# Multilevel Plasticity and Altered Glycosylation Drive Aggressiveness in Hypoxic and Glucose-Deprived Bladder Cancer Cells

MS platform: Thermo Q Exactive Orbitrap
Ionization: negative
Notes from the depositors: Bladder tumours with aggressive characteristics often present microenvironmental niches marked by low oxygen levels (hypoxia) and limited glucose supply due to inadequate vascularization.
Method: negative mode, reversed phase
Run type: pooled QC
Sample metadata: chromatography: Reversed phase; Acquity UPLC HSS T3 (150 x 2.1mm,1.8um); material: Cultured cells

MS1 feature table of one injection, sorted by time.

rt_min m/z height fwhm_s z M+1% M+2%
4.43 306.7735 1.0e5 232 - - -
4.43 178.9235 9.8e4 204 - - -
4.43 316.8259 8.5e4 31 - - -
4.43 124.8849 7.7e4 39 - - -
4.43 187.8693 7.4e4 21 - - -
4.43 184.9437 6.3e4 7 - - -
4.43 75.0076 6.3e4 31 - - -
4.45 343.8216 1.4e5 254 - - -
4.45 214.8906 1.2e5 24 - - -
4.45 178.9856 9.9e4 24 - - -
4.45 178.9710 9.3e4 39 - - -
4.45 214.8718 8.8e4 6 - - -
4.45 226.9813 7.9e4 24 - - -
4.45 186.8735 6.4e4 35 - - -
4.48 418.8961 7.5e4 102 - - -
4.48 175.0176 5.9e4 17 - - -
4.50 188.9330 5.4e5 323 - - -
4.50 424.7846 8.9e4 18 - - -
4.52 285.9093 6.0e4 10 - - -
4.54 324.8581 2.1e5 269 - - -
4.54 174.9637 1.4e5 63 - - -
4.54 227.1292 8.9e4 8 - - -
4.54 187.8539 8.0e4 63 - - -
4.54 178.9201 6.7e4 5 - - -
4.56 341.8481 1.3e5 246 - - -
4.56 358.9736 7.6e4 55 - - -
4.56 338.8417 7.0e4 21 - - -
4.56 272.9599 6.6e4 10 - - -
4.56 123.0080 5.7e4 9 - - -
4.58 250.8589 2.5e5 262 - - -
4.58 225.9091 1.3e5 170 - - -
4.58 230.9867 1.1e5 5 - - -
4.58 454.8221 1.0e5 128 - - -
4.58 311.8594 7.7e4 29 - - -
4.58 333.7927 7.4e4 35 - - -
4.61 491.1212 4.7e5 7 - - -
4.61 321.8736 8.9e4 119 - - -
4.63 144.9427 4.7e5 313 - - -
4.63 287.7994 2.5e5 204 - - -
4.63 296.8405 9.8e4 192 - - -
